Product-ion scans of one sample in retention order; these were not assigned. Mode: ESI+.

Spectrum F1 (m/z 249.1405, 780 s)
79.0528 <4> | 83.0483 <34> | 91.0539 <5> | 93.0704 <4> | 95.0126 <100> | 96.0168 <6> | 119.0853 <8> | 121.1009 <9> | 129.0675 <6> | 147.0796 <25> | 151.0724 <6>

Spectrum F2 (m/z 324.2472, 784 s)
69.0678 <19> | 71.0487 <23> | 95.0845 <11> | 107.0480 <29> | 109.1013 <9> | 111.1149 <8> | 121.0649 <100> | 122.0664 <7> | 127.1139 <23> | 131.0835 <9> | 135.0791 <9> | 145.0638 <12> | 145.0989 <17> | 147.0816 <40> | 148.0810 <10> | 159.0810 <33> | 161.0952 <50> | 173.0960 <21> | 174.0937 <7> | 175.1108 <13> | 175.1409 <10> | 185.1319 <16> | 187.1117 <46> | 201.1291 <12> | 203.1437 <13> | 215.1427 <28> | 271.2029 <21> | 289.2181 <17>

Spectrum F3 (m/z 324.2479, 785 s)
69.0699 <17> | 71.0492 <14> | 93.0713 <7> | 107.0474 <23> | 107.0818 <11> | 109.1001 <8> | 121.0653 <100> | 122.0702 <10> | 127.1123 <25> | 145.0644 <18> | 145.1005 <13> | 147.0797 <59> | 148.0824 <13> | 159.0803 <56> | 160.0815 <8> | 161.0973 <79> | 162.0976 <8> | 173.0955 <33> | 175.1128 <17> | 185.1312 <8> | 187.1111 <58> | 188.1139 <10> | 201.1267 <24> | 203.1383 <20> | 203.1733 <7> | 215.1425 <37> | 271.2049 <27> | 289.2176 <14>

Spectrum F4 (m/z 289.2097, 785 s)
69.0694 <13> | 71.0471 <7> | 81.0690 <9> | 91.0565 <10> | 93.0695 <10> | 107.0480 <36> | 107.0844 <7> | 119.0842 <12> | 121.0642 <100> | 127.1110 <7> | 131.0839 <7> | 133.0600 <8> | 133.0956 <6> | 135.0803 <6> | 145.0682 <15> | 145.0998 <9> | 146.1097 <7> | 147.0794 <35> | 149.0933 <11> | 159.0799 <50> | 161.0947 <47> | 173.0961 <24> | 174.0968 <8> | 185.1299 <12> | 187.1094 <30> | 188.1148 <9> | 201.1267 <11> | 215.1457 <13>

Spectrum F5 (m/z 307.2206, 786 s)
69.0703 <19> | 71.0485 <11> | 81.0686 <8> | 91.0524 <8> | 93.0683 <17> | 95.0855 <8> | 107.0502 <30> | 107.0854 <13> | 109.1012 <11> | 119.0858 <7> | 121.0637 <100> | 122.0674 <12> | 127.1117 <14> | 131.0838 <10> | 135.0810 <7> | 145.0635 <17> | 145.1017 <15> | 147.0796 <46> | 159.0797 <66> | 160.0862 <9> | 161.0969 <58> | 173.0964 <31> | 175.1098 <11> | 185.1289 <10> | 187.1108 <32> | 201.1320 <14> | 203.1414 <16> | 215.1434 <20>

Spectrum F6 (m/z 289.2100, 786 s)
69.0686 <18> | 81.0710 <7> | 91.0529 <9> | 93.0689 <8> | 95.0846 <6> | 105.0696 <6> | 107.0487 <25> | 107.0854 <7> | 109.1009 <7> | 119.0850 <10> | 121.0651 <100> | 122.0702 <14> | 127.1113 <10> | 131.0843 <10> | 133.0675 <9> | 135.0823 <6> | 145.0652 <16> | 145.1009 <10> | 147.0796 <50> | 159.0798 <55> | 161.0949 <46> | 173.0961 <30> | 175.1112 <8> | 185.1299 <10> | 187.1132 <23> | 201.1289 <12> | 203.1404 <12> | 215.1388 <16>

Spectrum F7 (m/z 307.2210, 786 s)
69.0695 <16> | 71.0496 <13> | 81.0704 <7> | 93.0695 <11> | 107.0499 <27> | 107.0848 <10> | 109.1027 <12> | 119.0837 <10> | 121.0646 <100> | 122.0665 <10> | 127.1111 <14> | 131.0852 <10> | 133.0658 <9> | 133.1013 <5> | 145.0639 <9> | 145.1018 <11> | 147.0810 <42> | 158.0700 <5> | 159.0805 <44> | 161.0954 <50> | 162.0994 <10> | 173.0960 <19> | 175.1110 <8> | 185.1324 <15> | 187.1109 <25> | 201.1269 <13> | 203.1447 <8> | 215.1444 <16>

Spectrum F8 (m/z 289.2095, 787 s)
69.0703 <20> | 71.0483 <17> | 93.0684 <8> | 105.0681 <10> | 107.0509 <26> | 107.0823 <8> | 109.1002 <6> | 121.0647 <100> | 122.0653 <14> | 127.1118 <11> | 131.0853 <10> | 133.0640 <10> | 145.0649 <19> | 145.1008 <20> | 147.0803 <37> | 159.0805 <57> | 160.0797 <7> | 161.0963 <54> | 162.1017 <12> | 173.0955 <28> | 174.1009 <6> | 175.1108 <13> | 185.1300 <13> | 187.1103 <41> | 188.1151 <6> | 201.1257 <16> | 203.1391 <12> | 215.1424 <14>

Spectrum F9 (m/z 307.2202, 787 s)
69.0696 <20> | 71.0487 <20> | 81.0681 <10> | 91.0535 <7> | 93.0700 <12> | 95.0839 <12> | 105.0682 <8> | 107.0493 <30> | 107.0844 <8> | 109.0992 <13> | 119.0848 <8> | 121.0645 <100> | 127.1096 <19> | 131.0835 <9> | 133.1019 <7> | 143.0862 <9> | 145.0634 <14> | 145.0988 <15> | 147.0801 <45> | 159.0799 <52> | 161.0956 <59> | 173.0986 <21> | 175.1099 <9> | 185.1330 <11> | 187.1142 <30> | 201.1284 <13> | 203.1430 <14> | 215.1417 <19>

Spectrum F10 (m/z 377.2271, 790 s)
71.0524 <17> | 83.0573 <17> | 99.0769 <28> | 105.0704 <100> | 109.1016 <19> | 117.0673 <26> | 121.0630 <16> | 131.0868 <43> | 132.0866 <21> | 135.1148 <16> | 143.0875 <25> | 145.1033 <68> | 146.1055 <20> | 155.0851 <74> | 167.1400 <17> | 169.1014 <57> | 171.1169 <18> | 173.1313 <39> | 183.1149 <25> | 185.1269 <35> | 197.1314 <89> | 198.1313 <17> | 199.1466 <26> | 211.1434 <25> | 253.1946 <37> | 271.2069 <42> | 299.2050 <32> | 302.1825 <18>

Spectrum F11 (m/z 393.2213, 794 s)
83.0699 <11> | 95.0492 <38> | 95.0847 <14> | 119.0869 <23> | 133.1005 <41> | 141.0508 <10> | 173.1320 <22> | 175.1474 <31> | 191.1438 <87> | 192.1452 <11> | 201.1267 <58> | 202.1355 <12> | 203.1404 <12> | 209.1628 <15> | 219.1387 <68> | 233.1551 <8> | 237.1469 <11> | 241.1900 <8> | 247.1264 <10> | 251.1689 <14> | 255.1625 <15> | 256.1642 <10> | 269.1876 <10> | 297.1696 <47> | 298.1723 <9> | 315.1929 <22> | 376.2587 <100> | 377.2586 <33>

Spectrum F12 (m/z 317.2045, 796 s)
69.0703 <4> | 83.0486 <100> | 84.0515 <5> | 105.0692 <7> | 109.1040 <4> | 131.0856 <8> | 143.0881 <5> | 145.0985 <5> | 149.0591 <3> | 155.0861 <5> | 169.0999 <5> | 171.1168 <11> | 173.1309 <11> | 197.1328 <5> | 219.1319 <3>

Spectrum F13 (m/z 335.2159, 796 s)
69.0689 <4> | 83.0488 <100> | 84.0506 <5> | 95.0841 <5> | 105.0708 <6> | 109.1004 <4> | 119.0841 <3> | 131.0821 <7> | 143.0842 <5> | 145.0629 <11> | 145.0988 <3> | 147.1147 <4> | 149.0595 <4> | 155.0853 <5> | 161.1306 <4> | 169.1007 <8> | 171.1157 <10> | 173.1322 <12> | 185.1319 <3> | 189.1634 <5> | 197.1328 <9> | 201.1294 <4> | 219.1283 <3> | 243.1371 <3> | 253.2029 <3> | 271.2021 <6> | 315.1960 <9> | 316.1983 <3>

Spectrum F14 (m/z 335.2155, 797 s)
69.0693 <7> | 83.0488 <100> | 84.0539 <4> | 95.0852 <4> | 105.0692 <8> | 109.1013 <4> | 131.0848 <6> | 133.0994 <4> | 143.0859 <4> | 145.0662 <9> | 145.0980 <6> | 147.1162 <4> | 149.0614 <4> | 155.0850 <4> | 169.1009 <11> | 171.1167 <9> | 173.1336 <11> | 187.1619 <3> | 197.1320 <6> | 215.1507 <3> | 219.1363 <3> | 271.2036 <5> | 299.1958 <4> | 315.1965 <8> | 316.1902 <4>

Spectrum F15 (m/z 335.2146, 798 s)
81.0676 <4> | 83.0491 <100> | 84.0518 <6> | 95.0848 <7> | 105.0737 <5> | 109.0998 <5> | 125.1008 <4> | 131.0853 <5> | 145.0647 <11> | 145.1010 <4> | 149.0609 <5> | 155.0879 <8> | 157.1006 <7> | 169.0995 <8> | 171.1168 <9> | 173.1335 <14> | 187.1441 <4> | 189.1572 <4> | 197.1346 <4> | 199.1477 <3> | 201.1250 <4> | 253.1996 <5> | 254.2059 <4> | 271.2039 <7> | 299.2004 <6> | 315.1935 <11> | 316.2057 <4> | 317.2111 <6>

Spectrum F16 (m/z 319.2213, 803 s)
69.0703 <18> | 71.0493 <21> | 83.0467 <9> | 91.0510 <17> | 93.0698 <8> | 95.0865 <9> | 105.0699 <100> | 109.1007 <14> | 117.0686 <11> | 119.0840 <13> | 127.1094 <20> | 129.0701 <17> | 131.0846 <62> | 133.1016 <15> | 143.0855 <52> | 145.1002 <58> | 146.1044 <9> | 147.0773 <8> | 157.0997 <34> | 159.1157 <16> | 161.0980 <9> | 171.1171 <29> | 185.1328 <21> | 187.1474 <49> | 199.1478 <23> | 200.1513 <8> | 255.2100 <15> | 273.2244 <8>

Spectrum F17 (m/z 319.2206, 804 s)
69.0692 <12> | 71.0483 <21> | 81.0704 <13> | 91.0542 <20> | 95.0853 <15> | 105.0696 <100> | 106.0731 <9> | 107.0861 <11> | 109.1011 <12> | 119.0853 <10> | 127.1119 <16> | 129.0689 <13> | 131.0850 <60> | 132.0904 <8> | 133.1017 <16> | 143.0851 <53> | 145.1007 <65> | 146.1040 <10> | 157.1021 <26> | 159.1157 <20> | 161.0966 <9> | 171.1165 <38> | 185.1323 <20> | 187.1471 <50> | 188.1527 <14> | 199.1479 <28> | 255.2077 <9> | 273.2192 <8>

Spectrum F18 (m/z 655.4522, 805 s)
127.1092 <4> | 131.0842 <10> | 145.1024 <9> | 159.1180 <4> | 199.1469 <4> | 255.2104 <37> | 256.2146 <8> | 273.2210 <100> | 274.2218 <21> | 301.2160 <66> | 302.2180 <11> | 319.2264 <66> | 320.2287 <12>

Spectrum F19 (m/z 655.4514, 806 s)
131.0836 <7> | 143.0854 <3> | 145.1014 <8> | 159.1175 <4> | 199.1456 <7> | 255.2100 <34> | 256.2133 <9> | 273.2201 <100> | 274.2246 <20> | 301.2153 <66> | 302.2204 <17> | 319.2256 <59> | 320.2286 <15>

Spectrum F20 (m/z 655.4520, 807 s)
127.1139 <4> | 131.0862 <7> | 145.1011 <10> | 199.1479 <5> | 255.2111 <37> | 256.2143 <7> | 273.2210 <100> | 274.2236 <23> | 301.2149 <65> | 302.2225 <16> | 319.2259 <54> | 320.2295 <14>

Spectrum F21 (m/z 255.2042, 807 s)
69.0693 <25> | 70.0733 <4> | 81.0699 <3> | 83.0856 <6> | 91.0554 <14> | 105.0716 <5> | 115.0534 <6> | 117.0696 <13> | 119.0847 <5> | 128.0603 <16> | 129.0703 <48> | 130.0715 <7> | 131.0856 <63> | 132.0875 <7> | 142.0781 <15> | 143.0847 <100> | 144.0901 <8> | 145.1012 <28> | 146.1063 <3> | 157.0998 <52> | 158.1052 <7> | 159.1140 <6> | 171.1158 <40> | 172.1215 <6> | 185.1320 <18> | 199.1488 <16>

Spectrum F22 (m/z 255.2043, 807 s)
69.0694 <18> | 81.0696 <4> | 83.0863 <5> | 91.0551 <9> | 105.0694 <7> | 115.0546 <5> | 117.0705 <10> | 119.0848 <6> | 128.0621 <9> | 129.0701 <36> | 130.0746 <5> | 131.0851 <56> | 132.0891 <5> | 142.0778 <9> | 143.0850 <100> | 144.0897 <9> | 145.0988 <32> | 156.0933 <4> | 157.1009 <52> | 158.1034 <10> | 159.1160 <3> | 171.1171 <31> | 172.1209 <6> | 185.1327 <14> | 199.1487 <15>

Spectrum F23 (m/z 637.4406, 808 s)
127.1126 <6> | 131.0862 <12> | 145.1012 <9> | 171.1165 <4> | 187.1501 <3> | 199.1466 <8> | 255.2093 <34> | 256.2124 <9> | 273.2209 <100> | 274.2240 <15> | 301.2153 <58> | 302.2184 <19> | 319.2252 <32> | 320.2274 <6>

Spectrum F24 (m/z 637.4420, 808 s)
127.1109 <11> | 131.0842 <12> | 143.0851 <4> | 145.1015 <14> | 159.1154 <3> | 185.1280 <3> | 187.1484 <3> | 199.1470 <9> | 255.2095 <45> | 256.2151 <10> | 273.2206 <100> | 274.2237 <15> | 301.2152 <67> | 302.2170 <15> | 319.2266 <30> | 320.2267 <8>

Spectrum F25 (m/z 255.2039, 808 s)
69.0690 <28> | 81.0717 <4> | 83.0849 <5> | 91.0548 <10> | 105.0702 <12> | 115.0554 <4> | 117.0695 <12> | 128.0629 <9> | 129.0697 <43> | 130.0719 <6> | 131.0859 <66> | 142.0780 <12> | 143.0856 <100> | 144.0905 <13> | 145.1007 <35> | 146.1047 <4> | 156.0964 <4> | 157.1017 <54> | 158.1040 <7> | 159.1165 <4> | 171.1165 <29> | 172.1194 <6> | 185.1327 <14> | 199.1479 <19> | 200.1533 <5>

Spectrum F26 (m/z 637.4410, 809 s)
105.0706 <3> | 127.1137 <10> | 131.0839 <11> | 143.0855 <5> | 145.1000 <12> | 159.1143 <4> | 171.1166 <4> | 187.1469 <6> | 199.1449 <7> | 255.2109 <43> | 256.2209 <6> | 273.2209 <100> | 274.2263 <18> | 301.2147 <73> | 302.2180 <17> | 319.2231 <34> | 320.2302 <5>

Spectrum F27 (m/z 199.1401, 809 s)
69.0688 <8> | 91.0527 <8> | 93.0673 <4> | 105.0719 <3> | 107.0867 <4> | 115.0531 <10> | 117.0766 <8> | 119.0830 <6> | 128.0621 <44> | 129.0690 <54> | 130.0765 <4> | 131.0840 <5> | 141.0666 <6> | 142.0774 <22> | 143.0849 <100> | 144.0895 <6> | 145.1068 <3> | 153.0883 <4> | 155.0733 <4> | 156.1007 <4> | 157.1027 <33> | 158.1048 <5> | 169.1026 <5> | 170.1054 <4> | 171.1183 <5>

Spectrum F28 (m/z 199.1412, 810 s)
69.0707 <5> | 83.0863 <6> | 91.0528 <11> | 105.0701 <7> | 115.0605 <6> | 117.0696 <8> | 119.0841 <4> | 127.0538 <6> | 128.0623 <50> | 129.0689 <67> | 130.0712 <11> | 131.0865 <13> | 141.0737 <11> | 142.0772 <18> | 143.0849 <100> | 144.0852 <12> | 145.0952 <4> | 155.0551 <8> | 155.0897 <5> | 157.1004 <37> | 158.1041 <9>

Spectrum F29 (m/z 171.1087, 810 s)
91.0532 <29> | 103.0536 <4> | 115.0541 <30> | 116.0596 <3> | 117.0718 <5> | 127.0622 <3> | 128.0631 <100> | 129.0685 <79> | 130.0770 <11> | 131.0868 <11> | 141.0690 <57> | 142.0769 <52> | 143.0854 <46> | 144.0874 <6> | 155.0625 <14> | 156.0929 <20>

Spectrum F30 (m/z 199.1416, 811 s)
91.0529 <8> | 95.0840 <5> | 105.0674 <9> | 115.0538 <13> | 117.0706 <14> | 127.0516 <5> | 128.0618 <64> | 129.0701 <69> | 130.0772 <5> | 131.0851 <15> | 141.0683 <6> | 142.0807 <19> | 143.0857 <100> | 144.0853 <13> | 145.0820 <6> | 154.1234 <5> | 155.0933 <5> | 156.0995 <7> | 157.1008 <69> | 158.1044 <11> | 170.1075 <10>

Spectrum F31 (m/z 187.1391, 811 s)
65.0387 <6> | 69.0681 <5> | 79.0546 <14> | 81.0654 <7> | 91.0543 <37> | 93.0700 <21> | 95.0829 <9> | 105.0684 <32> | 106.0725 <7> | 107.0812 <7> | 115.0553 <11> | 117.0705 <25> | 119.0862 <32> | 128.0616 <16> | 129.0683 <36> | 130.0754 <19> | 131.0858 <61> | 132.0947 <15> | 143.0838 <26> | 144.0896 <11> | 145.1022 <100> | 146.1075 <11> | 155.0770 <7> | 157.1005 <15> | 159.1210 <12> | 171.1046 <8> | 172.1222 <8> | 185.1264 <8>

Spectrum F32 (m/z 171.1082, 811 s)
77.0367 <7> | 91.0544 <21> | 92.0587 <3> | 103.0559 <3> | 115.0524 <29> | 116.0740 <5> | 117.0700 <5> | 127.0538 <7> | 128.0613 <100> | 129.0685 <58> | 129.1152 <6> | 130.0774 <7> | 131.0852 <24> | 141.0689 <73> | 142.0776 <75> | 143.0852 <43> | 144.0895 <5> | 145.1013 <4> | 155.0808 <16> | 156.0942 <30> | 157.0959 <6>

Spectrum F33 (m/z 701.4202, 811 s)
105.0745 <6> | 131.0837 <7> | 145.1046 <6> | 159.1116 <7> | 171.1195 <6> | 199.1525 <7> | 255.2121 <22> | 256.2117 <6> | 273.2201 <100> | 274.2201 <17> | 301.2162 <88> | 302.2198 <13> | 319.2252 <74> | 320.2369 <11> | 346.1912 <15> | 346.2431 <6> | 346.6882 <11> | 347.1862 <14> | 347.6869 <8> | 348.1809 <8> | 356.1962 <24> | 356.6887 <20> | 357.1911 <13> | 357.6836 <8> | 365.1993 <6> | 533.3163 <7> | 690.3610 <6> | 691.3571 <8>

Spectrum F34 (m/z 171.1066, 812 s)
91.0548 <18> | 103.0535 <4> | 105.0670 <4> | 115.0528 <17> | 117.0734 <4> | 127.0523 <3> | 128.0613 <100> | 129.0697 <57> | 130.0710 <8> | 131.0850 <11> | 141.0692 <44> | 142.0761 <62> | 143.0832 <33> | 144.0863 <4> | 145.0644 <4> | 155.0583 <13> | 155.0876 <8> | 156.0939 <22> | 157.1004 <4>

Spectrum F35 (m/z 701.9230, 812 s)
127.1131 <8> | 131.0855 <17> | 145.1027 <10> | 199.1485 <8> | 255.2079 <53> | 256.2102 <19> | 273.2188 <100> | 274.2213 <22> | 301.2165 <96> | 302.2296 <12> | 319.2279 <83> | 320.2296 <23> | 346.1916 <28> | 346.6913 <7> | 347.1821 <29> | 347.6926 <11> | 348.1870 <16> | 356.1938 <49> | 356.6940 <16> | 357.1911 <40> | 357.7049 <13> | 365.1912 <17> | 366.1880 <10> | 366.2519 <7> | 533.8143 <8> | 534.3102 <9> | 691.3351 <12> | 693.3436 <14>

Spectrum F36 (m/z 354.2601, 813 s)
69.0675 <7> | 71.0487 <14> | 71.0841 <13> | 91.0528 <11> | 95.0826 <10> | 105.0704 <59> | 113.0947 <10> | 127.1111 <31> | 129.0682 <10> | 131.0845 <83> | 133.1012 <11> | 143.0854 <50> | 145.1005 <100> | 146.1043 <15> | 157.0994 <29> | 159.1172 <25> | 171.1155 <61> | 172.1181 <9> | 173.1354 <7> | 185.1322 <18> | 187.1465 <49> | 199.1509 <41> | 200.1486 <9> | 255.2077 <58> | 256.2125 <13> | 273.2180 <84> | 274.2272 <19> | 301.2170 <24>

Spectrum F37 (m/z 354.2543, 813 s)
71.0500 <17> | 83.0848 <15> | 91.0537 <13> | 95.0849 <8> | 105.0692 <81> | 111.1168 <18> | 119.0883 <8> | 127.1104 <41> | 131.0847 <94> | 132.0924 <9> | 133.0994 <9> | 143.0837 <53> | 145.1010 <96> | 146.1041 <15> | 147.1158 <8> | 157.1008 <39> | 159.1165 <32> | 171.1171 <44> | 185.1320 <26> | 187.1492 <55> | 188.1538 <10> | 199.1472 <70> | 200.1540 <8> | 255.2107 <68> | 256.2142 <15> | 273.2223 <100> | 274.2245 <18> | 301.2144 <33>

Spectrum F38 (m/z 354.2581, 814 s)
69.0689 <12> | 71.0492 <14> | 91.0537 <11> | 105.0698 <58> | 111.1157 <9> | 113.0956 <10> | 117.0708 <9> | 119.0849 <13> | 127.1122 <29> | 131.0855 <86> | 133.0982 <10> | 143.0859 <51> | 145.1004 <100> | 157.1007 <37> | 159.1150 <29> | 171.1169 <45> | 172.1188 <9> | 173.1302 <9> | 185.1316 <30> | 187.1489 <58> | 199.1471 <63> | 200.1498 <12> | 213.1701 <10> | 255.2091 <60> | 256.2071 <14> | 273.2198 <92> | 274.2225 <23> | 301.2150 <29>

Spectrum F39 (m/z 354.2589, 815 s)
69.0680 <8> | 71.0482 <24> | 71.0840 <14> | 83.0854 <8> | 105.0699 <56> | 127.1105 <38> | 131.0849 <64> | 132.0872 <13> | 133.1024 <11> | 143.0865 <52> | 144.0885 <9> | 145.1015 <93> | 146.1062 <9> | 157.1028 <25> | 159.1148 <22> | 171.1177 <44> | 173.1301 <9> | 185.1334 <21> | 187.1484 <49> | 188.1523 <12> | 199.1483 <45> | 200.1494 <12> | 213.1651 <11> | 255.2088 <64> | 256.2109 <13> | 273.2206 <100> | 274.2277 <19> | 301.2151 <22>

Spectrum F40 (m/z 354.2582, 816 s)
69.0700 <10> | 71.0480 <18> | 71.0848 <10> | 105.0693 <65> | 109.0988 <11> | 111.1158 <16> | 127.1120 <29> | 129.0676 <12> | 131.0855 <97> | 132.0907 <10> | 133.1050 <14> | 143.0845 <56> | 145.1019 <100> | 146.1054 <12> | 157.1020 <52> | 159.1167 <43> | 171.1170 <52> | 185.1341 <26> | 187.1490 <53> | 188.1474 <13> | 199.1463 <74> | 200.1496 <13> | 213.1652 <11> | 255.2101 <77> | 256.2112 <18> | 273.2206 <95> | 274.2222 <28> | 301.2162 <29>

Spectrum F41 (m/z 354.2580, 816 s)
69.0696 <10> | 71.0482 <18> | 105.0695 <61> | 109.1015 <11> | 111.1161 <11> | 127.1128 <24> | 129.0680 <8> | 131.0859 <75> | 132.0877 <9> | 133.0995 <14> | 143.0856 <39> | 145.1004 <100> | 146.1048 <16> | 157.1004 <32> | 158.1027 <10> | 159.1164 <21> | 171.1177 <49> | 173.1301 <9> | 185.1313 <34> | 187.1479 <51> | 188.1503 <11> | 199.1456 <57> | 200.1543 <11> | 255.2095 <66> | 256.2099 <11> | 273.2215 <93> | 274.2269 <19> | 301.2114 <11>

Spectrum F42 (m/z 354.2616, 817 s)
69.0690 <11> | 71.0499 <18> | 71.0851 <9> | 91.0533 <7> | 105.0704 <67> | 106.0716 <8> | 109.1026 <10> | 119.0858 <10> | 127.1126 <35> | 129.0703 <9> | 131.0852 <63> | 133.1021 <8> | 143.0853 <39> | 145.1008 <100> | 146.1060 <11> | 157.1001 <27> | 159.1159 <20> | 171.1167 <34> | 185.1339 <21> | 187.1488 <40> | 188.1506 <11> | 199.1480 <45> | 200.1537 <7> | 255.2103 <52> | 256.2155 <11> | 273.2196 <72> | 274.2224 <14> | 301.2169 <17>

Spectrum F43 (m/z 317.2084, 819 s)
69.0711 <14> | 71.0490 <20> | 81.0678 <8> | 83.0835 <9> | 91.0546 <24> | 95.0860 <13> | 97.1034 <7> | 99.0805 <8> | 105.0701 <100> | 107.0860 <12> | 109.0991 <9> | 113.0953 <7> | 117.0715 <11> | 119.0850 <13> | 127.1119 <15> | 129.0696 <13> | 131.0853 <66> | 133.1015 <25> | 143.0854 <56> | 145.1015 <86> | 157.1014 <31> | 159.1177 <20> | 171.1163 <40> | 185.1318 <21> | 187.1483 <61> | 199.1487 <36> | 255.2100 <21> | 273.2226 <11>

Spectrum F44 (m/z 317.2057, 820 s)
69.0695 <16> | 71.0486 <22> | 81.0706 <12> | 91.0534 <21> | 95.0872 <9> | 105.0693 <100> | 107.0849 <7> | 109.1014 <9> | 117.0684 <17> | 119.0850 <11> | 127.1105 <17> | 129.0681 <15> | 131.0855 <73> | 133.1010 <23> | 143.0848 <59> | 145.1001 <69> | 147.0818 <7> | 157.1008 <33> | 159.1174 <21> | 171.1166 <32> | 175.1470 <9> | 185.1336 <21> | 187.1463 <56> | 199.1472 <29> | 255.2102 <14> | 273.2236 <8> | 299.2050 <9> | 317.2048 <8>

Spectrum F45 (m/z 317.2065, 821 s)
69.0694 <10> | 71.0493 <25> | 81.0695 <9> | 91.0536 <24> | 95.0858 <13> | 105.0697 <100> | 109.1010 <7> | 117.0692 <12> | 119.0841 <18> | 127.1099 <15> | 129.0715 <13> | 131.0848 <63> | 133.0987 <15> | 143.0844 <46> | 145.1020 <64> | 147.0762 <8> | 147.1177 <6> | 157.1019 <35> | 159.1159 <17> | 171.1177 <32> | 185.1327 <28> | 187.1495 <42> | 188.1540 <6> | 199.1481 <31> | 255.2091 <17> | 273.2220 <12> | 299.2020 <11> | 317.2052 <6>

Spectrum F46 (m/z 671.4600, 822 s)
113.1279 <4> | 127.1118 <5> | 131.0836 <8> | 145.0991 <4> | 159.1188 <3> | 187.1475 <5> | 199.1454 <4> | 255.2094 <40> | 256.2142 <4> | 273.2217 <100> | 274.2266 <14> | 299.2004 <12> | 301.2152 <90> | 302.2216 <9> | 317.2096 <10> | 319.2267 <86> | 320.2334 <7>

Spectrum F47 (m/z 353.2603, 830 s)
71.0486 <23> | 71.0847 <12> | 81.0694 <12> | 97.1039 <10> | 105.0678 <49> | 109.1004 <13> | 121.0966 <11> | 127.1119 <32> | 131.0838 <61> | 133.0976 <11> | 143.0864 <41> | 144.0876 <11> | 145.1010 <77> | 146.1071 <10> | 153.1315 <10> | 157.1013 <40> | 159.1171 <25> | 171.1198 <24> | 185.1305 <29> | 187.1488 <49> | 199.1494 <52> | 213.1664 <12> | 255.2079 <47> | 273.2210 <100> | 274.2232 <12> | 299.2021 <11> | 301.2144 <22> | 317.2088 <25>

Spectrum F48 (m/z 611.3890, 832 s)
105.0692 <22> | 109.0986 <9> | 131.0878 <10> | 159.1181 <7> | 189.1781 <8> | 199.1570 <7> | 211.1539 <14> | 212.1493 <7> | 229.1571 <21> | 231.1380 <8> | 245.1474 <9> | 247.1674 <11> | 255.2079 <16> | 255.2687 <7> | 257.1557 <15> | 273.2225 <27> | 273.2600 <14> | 275.1617 <42> | 276.1614 <10> | 283.2016 <8> | 293.1830 <12> | 301.2143 <40> | 302.2176 <15> | 593.3859 <100> | 594.3809 <40> | 594.5219 <10> | 595.3848 <10> | 611.3890 <16>

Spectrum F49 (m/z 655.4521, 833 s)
105.0675 <10> | 127.1152 <9> | 131.0881 <19> | 145.1004 <15> | 159.1153 <11> | 171.1181 <13> | 187.1484 <8> | 191.1162 <8> | 199.1485 <13> | 231.1382 <7> | 255.2122 <52> | 256.2106 <11> | 273.2203 <97> | 274.2231 <23> | 283.1998 <20> | 299.1985 <10> | 301.2153 <97> | 302.2156 <29> | 303.2289 <7> | 319.2294 <27> | 601.4113 <19> | 619.4275 <100> | 620.4468 <31> | 620.5341 <12> | 637.4376 <79> | 638.4422 <35> | 639.4600 <8> | 655.4548 <68>

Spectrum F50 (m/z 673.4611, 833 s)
113.0937 <4> | 131.0832 <7> | 145.1021 <10> | 159.1182 <5> | 171.1120 <6> | 185.1311 <4> | 199.1519 <5> | 255.2094 <38> | 256.2137 <8> | 273.2209 <77> | 274.2252 <21> | 283.2071 <10> | 299.1981 <4> | 301.2153 <92> | 302.2205 <20> | 319.2263 <26> | 320.2231 <8> | 601.4290 <13> | 602.4225 <6> | 619.4340 <100> | 620.4345 <43> | 621.4500 <8> | 637.4448 <42> | 638.4484 <19> | 655.4604 <41> | 656.4548 <21> | 657.4639 <5> | 673.4641 <20>

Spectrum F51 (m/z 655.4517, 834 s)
105.0721 <5> | 109.0999 <7> | 127.1139 <6> | 131.0847 <14> | 145.0979 <20> | 159.1161 <6> | 173.1300 <6> | 187.1450 <9> | 189.0877 <9> | 255.2101 <36> | 256.2156 <6> | 273.2193 <100> | 274.2220 <21> | 283.2095 <14> | 301.2143 <72> | 302.2191 <13> | 303.2152 <6> | 319.2270 <21> | 320.2240 <6> | 601.4265 <16> | 602.4040 <9> | 619.4380 <91> | 620.4355 <32> | 621.5001 <8> | 637.4438 <58> | 638.4420 <28> | 639.4438 <11> | 655.4512 <62>

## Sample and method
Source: Eremophila cuneifolia
MS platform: micrOTOF-Q II
This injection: phylogenetic clade: h11; setting: eremean; material: leaf extract
Project: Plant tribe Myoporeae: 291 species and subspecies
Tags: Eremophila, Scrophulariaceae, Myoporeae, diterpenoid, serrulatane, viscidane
